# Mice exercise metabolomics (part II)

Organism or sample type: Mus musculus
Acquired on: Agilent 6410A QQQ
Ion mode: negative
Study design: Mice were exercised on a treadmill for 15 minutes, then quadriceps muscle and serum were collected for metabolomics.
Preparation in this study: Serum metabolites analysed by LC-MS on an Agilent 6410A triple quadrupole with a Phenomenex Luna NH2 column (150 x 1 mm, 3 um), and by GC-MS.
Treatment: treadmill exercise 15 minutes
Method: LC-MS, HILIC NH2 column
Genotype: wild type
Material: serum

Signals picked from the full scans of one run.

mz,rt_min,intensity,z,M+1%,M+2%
230.985,9.30,1.1e3,-,-,-
168.036,9.32,1.4e3,-,-,-
330.083,9.32,9.6e2,-,-,-
288.070,9.32,9.3e2,-,-,-
714.496,9.32,9.0e2,-,-,-
330.973,9.32,8.4e2,-,-,-
130.993,9.34,1.4e3,-,-,-
330.980,9.35,8.9e2,-,-,-
713.490,9.37,2.3e3,-,-,-
271.094,9.37,1.1e3,-,-,-
241.219,9.37,8.4e2,-,-,-
194.905,9.39,9.9e2,-,-,-
181.966,9.40,2.8e3,-,-,-
616.361,9.40,1.3e3,2,96,-
223.039,9.40,1.2e3,-,-,-
880.020,9.40,8.2e2,-,-,-
197.809,9.42,2.2e3,-,-,-
339.036,9.42,1.8e3,-,-,-
330.088,9.42,1.2e3,-,-,-
705.991,9.42,8.7e2,-,-,-
195.042,9.44,2.2e3,-,-,-
334.148,9.44,1.1e3,-,-,-
321.129,9.44,1.0e3,-,-,-
346.113,9.44,9.9e2,-,-,-
329.095,9.45,1.1e3,-,-,-
194.908,9.45,8.4e2,-,-,-
713.995,9.47,1.3e3,-,-,-
700.484,9.47,1.0e3,-,-,-
326.028,9.47,8.2e2,-,-,-
248.044,9.49,3.1e3,-,-,-
276.051,9.49,1.4e3,-,-,-
143.108,9.49,1.3e3,-,-,-
329.093,9.49,1.3e3,-,-,-
235.042,9.49,1.1e3,-,-,-
277.056,9.49,8.9e2,-,-,-
161.996,9.49,8.7e2,-,-,-
212.020,9.50,1.6e3,-,-,-
297.148,9.50,1.4e3,-,-,-
271.156,9.50,1.1e3,-,-,-
137.035,9.50,1.1e3,-,-,-
325.021,9.52,1.8e3,-,-,-
332.079,9.52,1.0e3,-,-,-
330.078,9.54,1.8e3,-,-,-
193.053,9.54,1.7e3,-,-,-
128.036,9.54,1.7e3,-,-,-
227.202,9.54,1.2e3,-,-,-
288.067,9.54,1.0e3,-,-,-
347.096,9.54,1.0e3,-,-,-
265.146,9.54,8.7e2,-,-,-
154.948,9.55,1.1e3,-,-,-
327.071,9.55,8.6e2,-,-,-
134.895,9.57,3.0e3,-,-,-
182.011,9.57,1.4e3,-,-,-
388.131,9.57,1.1e3,-,-,-
290.075,9.57,8.4e2,-,-,-
250.039,9.59,1.6e3,-,-,-
316.066,9.59,1.4e3,-,-,-
235.039,9.59,1.2e3,-,-,-
417.073,9.59,1.1e3,-,-,-
173.090,9.59,1.1e3,-,-,-
256.234,9.60,1.2e3,-,-,-
312.906,9.60,8.7e2,-,-,-
258.921,9.62,2.3e3,-,-,-
1185.735,9.62,2.1e3,1,80,-
592.362,9.62,2.0e3,2,76,-
330.082,9.62,1.9e3,-,-,-
162.841,9.62,1.2e3,-,-,-
137.036,9.62,1.1e3,-,-,-
701.190,9.64,3.9e3,1,30,44
208.935,9.64,3.6e3,-,-,-
274.053,9.64,3.1e3,1,18,-
345.090,9.64,2.5e3,-,-,-
593.370,9.64,2.2e3,2,53,-
334.150,9.64,1.4e3,-,-,-
232.925,9.64,1.1e3,-,-,-
522.280,9.64,1.0e3,-,-,-
341.033,9.64,1.0e3,-,-,-
258.145,9.64,1.0e3,-,-,-
258.149,9.65,9.0e2,-,-,-
172.959,9.67,2.1e3,-,-,-
195.039,9.67,1.7e3,-,-,-
210.932,9.67,1.6e3,-,-,-
331.104,9.67,1.3e3,-,-,-
330.919,9.67,1.3e3,-,-,-
209.023,9.67,1.1e3,-,-,-
544.272,9.67,8.3e2,-,-,-
217.119,9.69,1.9e3,-,-,-
300.040,9.69,1.9e3,-,-,-
146.062,9.69,1.3e3,-,-,-
130.062,9.69,9.2e2,-,-,-
247.116,9.70,3.5e3,1,14,-
278.116,9.70,1.2e3,-,-,-
88.041,9.70,9.5e2,-,-,-
230.987,9.70,8.5e2,-,-,-
160.842,9.72,1.7e3,-,-,-
323.098,9.72,1.3e3,-,-,-
216.072,9.72,8.0e2,-,-,-
205.016,9.74,2.2e3,-,-,-
269.978,9.74,1.9e3,-,-,-
308.088,9.74,1.3e3,-,-,-
